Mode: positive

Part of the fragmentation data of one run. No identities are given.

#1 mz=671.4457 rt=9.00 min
MAJOR [> 25 %]: 87.0518 / 99.0813 / 281.1978 / 307.2923 / 309.2812 / 342.3405 / 411.3579 / 412.3698 / 509.3186 / 569.4420 / 668.9457 / 669.4478 / 669.5129 / 669.9423

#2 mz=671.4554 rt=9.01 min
MAJOR [> 25 %]: 671.4485 | MINOR [≤ 25 %]: 97.0997 / 179.1246 / 251.2366 / 275.1794 / 283.2586 / 309.2836 / 391.2467 / 407.2290 / 563.9237 / 635.4235 / 668.4625 / 669.4090 / 669.5388

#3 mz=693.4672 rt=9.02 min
MAJOR [> 25 %]: 693.4650 | MINOR [≤ 25 %]: 190.9051 / 223.1075 / 283.2589 / 307.2684 / 309.2821 / 328.1862 / 330.7772 / 358.8111 / 489.3923 / 569.3894 / 690.4786 / 691.4996 / 691.5463

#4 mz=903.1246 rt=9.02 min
MAJOR [> 25 %]: 903.1249 | MINOR [≤ 25 %]: 215.1324 / 309.2746 / 736.4945 / 740.9637 / 821.4181 / 894.5536 / 899.5840 / 899.6316 / 900.0702 / 900.1564 / 900.5963 / 901.1236 / 901.6235

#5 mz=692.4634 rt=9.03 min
MAJOR [> 25 %]: 309.2787 / 692.4595 | MINOR [≤ 25 %]: 192.9031 / 205.0856 / 217.1048 / 247.2459 / 307.2691 / 430.1732 / 445.3152 / 561.9998 / 677.1052 / 689.4866 / 690.4766 / 690.4944

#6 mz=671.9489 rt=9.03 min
MAJOR [> 25 %]: 121.1018 / 669.5055 / 670.4464 / 671.9558 | MINOR [≤ 25 %]: 108.0547 / 267.1144 / 309.2787 / 392.7856 / 488.3290 / 489.0039 / 580.7283 / 622.6852 / 669.4232 / 669.4587

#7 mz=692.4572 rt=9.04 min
MAJOR [> 25 %]: 309.2801 / 690.4888 / 692.4500 | MINOR [≤ 25 %]: 190.8991 / 199.1203 / 276.2020 / 307.2629 / 308.2734 / 485.0036 / 541.7985 / 585.3616 / 632.3968 / 689.4644 / 689.9849

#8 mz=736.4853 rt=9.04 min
MAJOR [> 25 %]: 736.4813 | MINOR [≤ 25 %]: 89.0577 / 120.0798 / 186.1250 / 307.2644 / 309.2758 / 460.3003 / 599.5910 / 732.9904 / 733.4675 / 733.5126 / 734.0106 / 734.4946 / 734.7910

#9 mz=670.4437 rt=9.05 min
MAJOR [> 25 %]: 668.5353 / 670.4459 | MINOR [≤ 25 %]: 199.0850 / 228.1690 / 275.1730 / 283.2686 / 307.2656 / 399.2173 / 486.8315 / 489.2174 / 499.3440 / 541.0276 / 667.4485 / 667.5164

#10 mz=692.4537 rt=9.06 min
MAJOR [> 25 %]: 689.4667 / 692.4586 | MINOR [≤ 25 %]: 95.1109 / 233.0741 / 266.1486 / 283.2622 / 311.2946 / 358.8218 / 359.3749 / 652.8882 / 658.9446 / 689.9864 / 690.0673 / 690.4445

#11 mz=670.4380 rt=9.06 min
MAJOR [> 25 %]: 113.1290 / 117.0856 / 135.1171 / 156.0411 / 246.9610 / 252.1215 / 307.2634 / 309.2855 / 427.2544 / 625.5719 / 658.6342 / 662.8022 / 667.5141 / 668.1799

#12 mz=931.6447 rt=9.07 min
MAJOR [> 25 %]: 929.1049 / 929.6225 / 931.6392 | MINOR [≤ 25 %]: 216.1438 / 333.2078 / 337.1575 / 844.5433 / 847.5681 / 897.7886 / 927.6163 / 927.6714 / 928.0652 / 928.6008 / 928.6655

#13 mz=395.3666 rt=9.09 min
MAJOR [> 25 %]: 395.3644 | MINOR [≤ 25 %]: 83.0872 / 111.1208 / 131.0849 / 139.1484 / 145.1034 / 159.1139 / 187.1476 / 197.1281 / 227.1743 / 293.1738 / 339.0129 / 359.2577 / 393.3616

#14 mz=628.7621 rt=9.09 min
MAJOR [> 25 %]: 173.0638 / 212.1037 / 253.9302 / 265.2533 / 295.1436 / 379.2436 / 437.3017 / 439.3808 / 509.2833 / 526.9769 / 569.3981 / 625.4118 / 625.9379 / 626.9161

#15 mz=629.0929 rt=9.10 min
MAJOR [> 25 %]: 629.0957 | MINOR [≤ 25 %]: 185.1126 / 187.0805 / 302.2086 / 307.2625 / 542.9860 / 583.8780 / 606.2593 / 612.6819 / 626.0656 / 626.4105 / 626.4432 / 626.9331 / 627.4167

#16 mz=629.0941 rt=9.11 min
MAJOR [> 25 %]: 629.0941 | MINOR [≤ 25 %]: 137.1053 / 144.0954 / 157.0965 / 175.1364 / 190.9011 / 227.8173 / 323.2627 / 610.4132 / 625.3242 / 625.9747 / 626.4214 / 626.4724 / 627.4152

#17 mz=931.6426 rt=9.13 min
MAJOR [> 25 %]: 929.6240 / 931.6417 | MINOR [≤ 25 %]: 191.1255 / 193.1194 / 291.1569 / 295.2652 / 329.8686 / 701.6290 / 847.5505 / 848.0594 / 928.1379 / 928.6187 / 929.1656 / 930.1293

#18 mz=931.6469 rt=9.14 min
MAJOR [> 25 %]: 847.5540 / 931.6461 | MINOR [≤ 25 %]: 133.0529 / 269.2015 / 309.2841 / 848.0524 / 876.0478 / 886.2513 / 924.1084 / 928.1251 / 929.1498 / 929.6161 / 929.6611 / 930.1330

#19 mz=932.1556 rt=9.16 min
MAJOR [> 25 %]: 930.6385 / 932.1454 | MINOR [≤ 25 %]: 89.0587 / 309.2820 / 797.5577 / 845.0699 / 847.5434 / 848.5626 / 911.6427 / 928.1553 / 928.6396 / 929.1683 / 929.6670 / 930.1666

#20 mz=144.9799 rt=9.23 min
MAJOR [> 25 %]: 121.9663 / 144.9831 | MINOR [≤ 25 %]: 123.9620 / 131.9608 / 133.9601

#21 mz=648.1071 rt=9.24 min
MAJOR [> 25 %]: 648.1044 | MINOR [≤ 25 %]: 86.0948 / 173.0820 / 211.0928 / 215.1402 / 310.2038 / 377.2471 / 544.1376 / 588.3903 / 590.7001 / 644.9666 / 645.0033 / 645.4673 / 646.4650

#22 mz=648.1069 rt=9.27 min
MAJOR [> 25 %]: 648.1053 | MINOR [≤ 25 %]: 85.1064 / 97.0629 / 170.0714 / 186.1237 / 225.1706 / 269.2121 / 622.4240 / 641.4658 / 645.4335 / 645.4696 / 646.4396 / 646.4719 / 646.4933

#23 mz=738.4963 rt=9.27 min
MAJOR [> 25 %]: 175.1295 / 180.9942 / 223.1712 / 237.0469 / 305.0771 / 309.2809 / 311.3032 / 397.8831 / 400.7355 / 493.3234 / 661.8607 / 735.0013 / 736.4877 / 736.9758

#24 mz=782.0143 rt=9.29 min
MAJOR [> 25 %]: 255.1151 / 309.2755 / 778.5121 / 779.5032 / 779.5472 / 782.0118 | MINOR [≤ 25 %]: 233.1831 / 307.2624 / 322.2050 / 325.2857 / 336.7165 / 526.2834 / 694.4485 / 727.1321

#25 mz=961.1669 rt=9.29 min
MAJOR [> 25 %]: 959.6625 / 961.1651 | MINOR [≤ 25 %]: 213.1184 / 239.1472 / 242.1512 / 293.7077 / 341.1630 / 569.5099 / 599.0422 / 658.4584 / 759.9370 / 857.5585 / 876.5551 / 958.1340

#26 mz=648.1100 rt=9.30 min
MAJOR [> 25 %]: 648.1083 | MINOR [≤ 25 %]: 80.9468 / 185.1305 / 215.1464 / 247.0174 / 247.8387 / 299.1913 / 438.2920 / 454.9556 / 481.2782 / 572.3209 / 644.9374 / 645.4394 / 645.9485

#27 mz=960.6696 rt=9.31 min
MAJOR [> 25 %]: 960.6618 | MINOR [≤ 25 %]: 115.0805 / 215.1306 / 340.2212 / 351.2441 / 602.5440 / 669.1564 / 784.4733 / 860.5782 / 874.0715 / 936.5699 / 957.1487 / 958.6232 / 959.1628

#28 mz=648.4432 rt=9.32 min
MAJOR [> 25 %]: 648.4400 | MINOR [≤ 25 %]: 100.0872 / 174.0797 / 191.0011 / 313.1963 / 321.1512 / 325.2692 / 342.9921 / 525.8522 / 537.6882 / 590.9977 / 599.7021 / 631.5914 / 646.5018

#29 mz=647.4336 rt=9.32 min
MAJOR [> 25 %]: 117.0906 / 195.0966 / 305.2017 / 323.1541 / 389.2664 / 407.2437 / 445.2823 / 503.9734 / 554.3903 / 607.0186 / 610.1746 / 640.6111 / 641.7045 / 644.4694

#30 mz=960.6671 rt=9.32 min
MAJOR [> 25 %]: 960.6655 | MINOR [≤ 25 %]: 310.1762 / 327.1611 / 423.3089 / 448.6585 / 781.5149 / 831.3747 / 847.2243 / 938.6373 / 955.6466 / 956.7245 / 957.1816 / 957.7444 / 959.1661

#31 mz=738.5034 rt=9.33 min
MAJOR [> 25 %]: 738.4955 | MINOR [≤ 25 %]: 131.0691 / 155.0672 / 209.0803 / 233.1800 / 263.2358 / 291.2220 / 333.2910 / 456.8233 / 716.7258 / 735.0280 / 735.4932 / 736.4790 / 736.9791

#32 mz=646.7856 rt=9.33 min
MAJOR [> 25 %]: 137.1011 / 175.1301 / 201.0222 / 244.7806 / 245.1588 / 269.1415 / 281.1238 / 305.8693 / 309.0212 / 447.2946 / 467.1243 / 488.3237 / 622.4290 / 643.4719

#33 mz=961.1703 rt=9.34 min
MAJOR [> 25 %]: 959.6498 / 961.1656 | MINOR [≤ 25 %]: 87.0438 / 159.9937 / 352.9006 / 795.1621 / 847.5198 / 851.8751 / 903.9717 / 923.6354 / 933.6543 / 956.6674 / 957.6782 / 959.2226

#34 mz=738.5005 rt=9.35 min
MAJOR [> 25 %]: 108.0933 / 137.1024 / 190.9031 / 222.2369 / 309.2668 / 320.3327 / 450.8440 / 480.3636 / 658.3871 / 735.4458 / 735.5107 / 736.3699 / 736.5337 / 738.4952

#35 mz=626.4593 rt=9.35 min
MAJOR [> 25 %]: 623.0320 / 624.0318 | MINOR [≤ 25 %]: 190.9044 / 243.9393 / 245.9371 / 247.9314 / 289.9405 / 290.9260 / 541.0120 / 559.0185 / 622.0341 / 623.7548

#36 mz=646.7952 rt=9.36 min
MAJOR [> 25 %]: 79.0660 / 85.1065 / 123.0939 / 137.1087 / 175.1304 / 233.1712 / 247.8385 / 308.8214 / 563.3774 / 643.2288 / 643.4517 / 644.0238 / 644.2885 / 644.4739

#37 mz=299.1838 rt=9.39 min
MAJOR [> 25 %]: 299.1797 | MINOR [≤ 25 %]: 111.0720 / 120.0405 / 132.9858 / 167.1048 / 200.1156 / 251.9122 / 253.1636 / 255.1105 / 263.1507 / 282.2757 / 283.2434 / 284.0685 / 297.1282

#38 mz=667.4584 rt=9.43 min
MAJOR [> 25 %]: 665.4583 / 667.4525 | MINOR [≤ 25 %]: 123.0917 / 173.0408 / 175.1335 / 186.1235 / 253.2064 / 284.8262 / 295.1272 / 439.2704 / 501.1613 / 593.9334 / 664.4818 / 665.5840

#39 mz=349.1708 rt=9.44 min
MAJOR [> 25 %]: 76.9263 / 238.9029 / 347.1714 | MINOR [≤ 25 %]: 261.1338 / 347.2491

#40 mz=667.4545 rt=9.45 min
MAJOR [> 25 %]: 667.4550 | MINOR [≤ 25 %]: 81.0352 / 253.1946 / 313.1983 / 371.2409 / 399.2073 / 465.3454 / 553.0513 / 607.3956 / 614.0696 / 664.4426 / 664.4785 / 665.1251 / 665.4409

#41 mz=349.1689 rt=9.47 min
MAJOR [> 25 %]: 221.1467 / 231.0712 / 347.1835 / 347.2143 | MINOR [≤ 25 %]: 209.1073 / 235.0963 / 249.1520 / 293.1586 / 313.0067

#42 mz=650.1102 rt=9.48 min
MAJOR [> 25 %]: 648.1050 / 648.4427 | MINOR [≤ 25 %]: 117.0891 / 175.1344 / 186.1206 / 215.1421 / 244.1601 / 501.2911 / 646.8804 / 646.9698 / 647.3803 / 647.4792 / 647.7647 / 648.2381

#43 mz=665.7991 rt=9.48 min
MAJOR [> 25 %]: 117.0919 / 165.0904 / 173.0843 / 233.1627 / 256.1266 / 327.0690 / 596.5678 / 648.6581 / 659.6180 / 662.1052 / 662.4877 / 662.7794 / 663.4619 / 663.5305

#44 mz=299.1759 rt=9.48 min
MAJOR [> 25 %]: 85.0659 / 89.0647 / 176.0741 / 210.0665 / 253.1640 / 265.0127 / 276.9190 / 282.1699 / 284.0688 / 284.1438 / 284.1771 / 285.0762 / 297.2268

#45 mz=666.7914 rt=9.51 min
MAJOR [> 25 %]: 663.4393 / 666.7849 | MINOR [≤ 25 %]: 79.0660 / 166.1270 / 370.2431 / 409.2816 / 437.7967 / 440.2107 / 445.2832 / 551.3331 / 590.2840 / 607.3901 / 664.4335 / 665.1495

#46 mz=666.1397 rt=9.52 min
MAJOR [> 25 %]: 117.0907 / 175.1311 / 186.1206 / 233.1738 / 277.1454 / 333.1643 / 337.1466 / 345.1548 / 495.2635 / 579.2999 / 608.4195 / 663.3778 / 663.4604 / 664.4595

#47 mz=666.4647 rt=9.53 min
MAJOR [> 25 %]: 117.0920 / 186.1327 / 247.0361 / 247.8303 / 251.1797 / 306.2089 / 362.2637 / 439.2000 / 499.0034 / 515.0260 / 607.3996 / 663.4607 / 664.3433 / 666.4604

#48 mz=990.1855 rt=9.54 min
MAJOR [> 25 %]: 990.1893 | MINOR [≤ 25 %]: 157.8333 / 563.3677 / 667.4528 / 673.8457 / 737.9542 / 862.1134 / 909.5738 / 939.7993 / 986.1475 / 986.7112 / 987.5386 / 987.7213 / 988.6774

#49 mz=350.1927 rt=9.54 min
MAJOR [> 25 %]: 350.1877 | MINOR [≤ 25 %]: 101.0480 / 151.1252 / 174.0924 / 183.0385 / 198.0502 / 216.9330 / 263.1305 / 270.1635 / 312.0488 / 315.1916 / 333.1762 / 347.7992

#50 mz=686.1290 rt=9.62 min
MAJOR [> 25 %]: 686.1293 | MINOR [≤ 25 %]: 134.0848 / 186.1216 / 190.9257 / 227.1980 / 246.9749 / 313.7620 / 330.1850 / 351.1721 / 401.2263 / 518.4497 / 575.3833 / 581.3809 / 641.4426

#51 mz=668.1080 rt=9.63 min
MAJOR [> 25 %]: 144.0779 / 175.1258 / 213.1556 / 217.0722 / 233.1786 / 248.1596 / 262.2041 / 273.1864 / 297.3217 / 331.1535 / 634.1899 / 655.3619 / 665.4329 / 665.7663

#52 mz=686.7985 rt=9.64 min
MAJOR [> 25 %]: 686.7959 | MINOR [≤ 25 %]: 166.1243 / 179.1068 / 190.9020 / 273.1850 / 285.8561 / 407.7356 / 466.3018 / 680.1436 / 683.4714 / 684.4666 / 684.5695 / 684.8550 / 684.9319

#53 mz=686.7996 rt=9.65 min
MAJOR [> 25 %]: 686.8001 | MINOR [≤ 25 %]: 125.0807 / 190.8965 / 193.0815 / 265.1032 / 287.1813 / 309.2794 / 399.2193 / 403.2208 / 618.7825 / 668.1213 / 683.9727 / 684.4822 / 685.1533

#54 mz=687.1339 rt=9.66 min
MAJOR [> 25 %]: 687.1346 | MINOR [≤ 25 %]: 157.1042 / 179.0946 / 228.8170 / 267.1753 / 292.8600 / 489.3089 / 554.3546 / 600.8916 / 667.7917 / 684.4603 / 684.9715 / 685.1509 / 685.4465

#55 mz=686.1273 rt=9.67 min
MAJOR [> 25 %]: 667.7780 / 684.4658 / 686.1326 | MINOR [≤ 25 %]: 190.8975 / 229.1387 / 267.1754 / 283.2679 / 285.3105 / 302.2101 / 319.1467 / 397.2608 / 636.2108 / 668.4693 / 683.4725

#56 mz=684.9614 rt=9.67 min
MAJOR [> 25 %]: 233.9734 / 243.1473 / 247.8317 / 261.1197 / 266.8412 / 283.2631 / 285.8536 / 519.8243 / 599.3982 / 679.7897 / 681.7707 / 682.9531 / 683.4584 / 684.9714

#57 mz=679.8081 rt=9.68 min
MAJOR [> 25 %]: 676.7890 / 677.1264 / 677.4539 / 677.7849 | MINOR [≤ 25 %]: 81.0308 / 108.0800 / 115.0760 / 117.0927 / 186.1273 / 215.1482 / 277.2642 / 387.2504 / 438.2824 / 662.6657

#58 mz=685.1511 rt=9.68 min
MAJOR [> 25 %]: 117.0907 / 123.0825 / 175.1289 / 193.0528 / 309.2848 / 325.2140 / 329.1792 / 349.1721 / 387.2259 / 497.3266 / 648.0432 / 669.1226 / 682.6789 / 683.3004

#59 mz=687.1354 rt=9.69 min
MAJOR [> 25 %]: 687.1321 | MINOR [≤ 25 %]: 267.1753 / 273.1884 / 330.2177 / 358.8105 / 447.2985 / 448.2987 / 641.5457 / 684.0076 / 684.3494 / 684.4770 / 684.9526 / 685.3529 / 685.4559

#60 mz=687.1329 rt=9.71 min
MAJOR [> 25 %]: 687.1376 | MINOR [≤ 25 %]: 190.8990 / 191.1269 / 235.1631 / 267.1762 / 273.1904 / 364.2628 / 612.1462 / 642.4491 / 662.3867 / 684.4620 / 684.9589 / 685.3057 / 685.4626
